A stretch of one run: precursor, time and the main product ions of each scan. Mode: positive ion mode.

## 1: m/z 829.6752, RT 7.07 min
125.0012 1
184.0736 25
185.0768 1
463.3263 2
771.5842 1
812.6156 27
813.6224 1
829.6709 100

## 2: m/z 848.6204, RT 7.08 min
184.0735 28
185.0796 4
815.6143 2
848.6158 100

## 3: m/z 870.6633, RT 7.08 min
184.0737 11
812.6132 100
870.6551 15

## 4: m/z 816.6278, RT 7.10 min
184.0727 12
185.0752 5
186.0775 5
187.0814 1
633.5148 1
654.6010 1
757.5142 2
812.6154 1
813.6245 2
814.6076 1
816.6237 100

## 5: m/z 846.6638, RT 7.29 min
184.0728 34
788.6086 100

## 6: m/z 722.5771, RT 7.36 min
579.5303 10
580.5349 20
581.5374 100

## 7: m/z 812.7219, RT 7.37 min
184.0735 100
185.0764 22
794.6561 9
810.0500 6

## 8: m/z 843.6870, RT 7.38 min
184.0725 33
185.0776 5
463.3272 7
663.6152 4
664.6133 7
783.6169 6
783.6494 3
785.6460 75
808.6463 4
826.6421 5
843.6864 100

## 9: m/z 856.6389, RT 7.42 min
184.0725 20
796.6242 2
798.6362 22
853.8892 1
856.6403 100

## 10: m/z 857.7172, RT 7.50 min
184.0726 21
799.6565 100

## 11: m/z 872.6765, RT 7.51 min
184.0728 19
814.6242 100

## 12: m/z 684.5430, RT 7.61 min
67.0597 5
107.0828 8
221.0910 15
266.9983 13
281.0522 13
311.2413 7
337.2736 10
339.2888 80
341.0134 26
355.0617 38
429.0785 17
611.4088 10
649.5076 96
666.4549 16
667.4507 10
667.4915 31
667.5429 52
684.5474 100

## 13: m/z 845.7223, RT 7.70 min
184.0729 21
666.6230 4
787.6647 100

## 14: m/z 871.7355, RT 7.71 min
184.0728 19
813.6795 100
871.7318 14

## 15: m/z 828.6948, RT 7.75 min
184.0731 100
185.0765 11
282.2747 6
630.6021 16
647.5968 8
647.6344 5
648.6241 53
648.6596 6
666.6365 87
768.5090 10
769.5539 7
810.6767 71
826.0109 7

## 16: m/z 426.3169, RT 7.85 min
83.0878 6
153.8949 5
162.9464 23
417.3188 18
426.3167 100

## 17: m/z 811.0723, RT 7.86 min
184.0733 23
264.2676 35
600.6036 4
612.6074 18
627.5836 14
630.6154 48
648.6219 8
751.5820 15
792.6672 100

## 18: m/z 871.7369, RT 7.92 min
184.0732 19
811.6591 6
813.6811 100
871.7358 12

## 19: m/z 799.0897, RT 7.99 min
113.1349 9
149.0243 25
184.0710 55
264.2685 29
391.2809 100

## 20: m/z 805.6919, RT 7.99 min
86.0998 1
184.0724 16
185.0765 8
186.0776 7
187.0784 1
746.4856 1
788.5797 1
801.6846 1
805.6932 100

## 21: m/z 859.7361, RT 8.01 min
184.0728 20
801.6774 100
859.7313 23

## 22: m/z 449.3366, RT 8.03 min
59.0625 100
161.0014 6
419.7933 6
420.3119 35
432.1903 7
449.3336 76

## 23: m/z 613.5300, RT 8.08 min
313.2740 16
314.2771 13
339.2874 14
340.2923 13
577.5149 15
578.5193 100
596.5225 4

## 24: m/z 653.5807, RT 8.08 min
59.0632 38
265.2525 3
339.2848 23
556.4335 2
603.5436 12
635.6348 3
653.5740 100

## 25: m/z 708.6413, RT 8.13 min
88.1136 89
310.1801 10
336.1844 7
384.2114 7
478.3218 8
551.3218 21
593.5062 11
603.5929 9
607.3781 7
648.4409 37
648.4739 9
663.4489 40
667.2212 19
667.2504 18
690.5277 12
691.5684 10
691.6315 12
708.6498 100

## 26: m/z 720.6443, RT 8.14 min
100.1134 17
184.0717 23
313.1364 6
313.1469 14
319.1903 6
321.2106 19
322.2174 14
339.2296 7
369.3484 19
370.3528 6
381.3062 5
399.3309 8
579.5352 100
603.6064 7
605.5540 12
660.4946 54
702.4258 9
702.5919 23

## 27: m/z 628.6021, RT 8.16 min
223.0663 1
250.2631 4
262.2543 24
264.2698 16
280.2546 2
355.0724 1
371.0938 4
610.5769 8
628.5971 100

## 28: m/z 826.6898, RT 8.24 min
184.0732 38
654.6092 14
778.6065 25
815.6956 100

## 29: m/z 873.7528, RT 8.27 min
184.0728 20
815.6965 100
873.7505 11

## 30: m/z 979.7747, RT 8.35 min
184.0722 9
282.2786 37
370.3490 4
583.5055 27
589.5090 9
722.4927 9
877.6074 5
878.6959 100
917.6525 4
919.6233 9
961.7195 5
962.7076 7
962.7495 44
979.7623 22

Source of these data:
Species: Homo sapiens
Clinical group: metabolic syndrome
Material: plasma
Time: visit 3
Dataset: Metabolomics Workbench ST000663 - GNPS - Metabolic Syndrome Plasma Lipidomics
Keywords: Metabolomics Workbench, ST000663, MS analysis
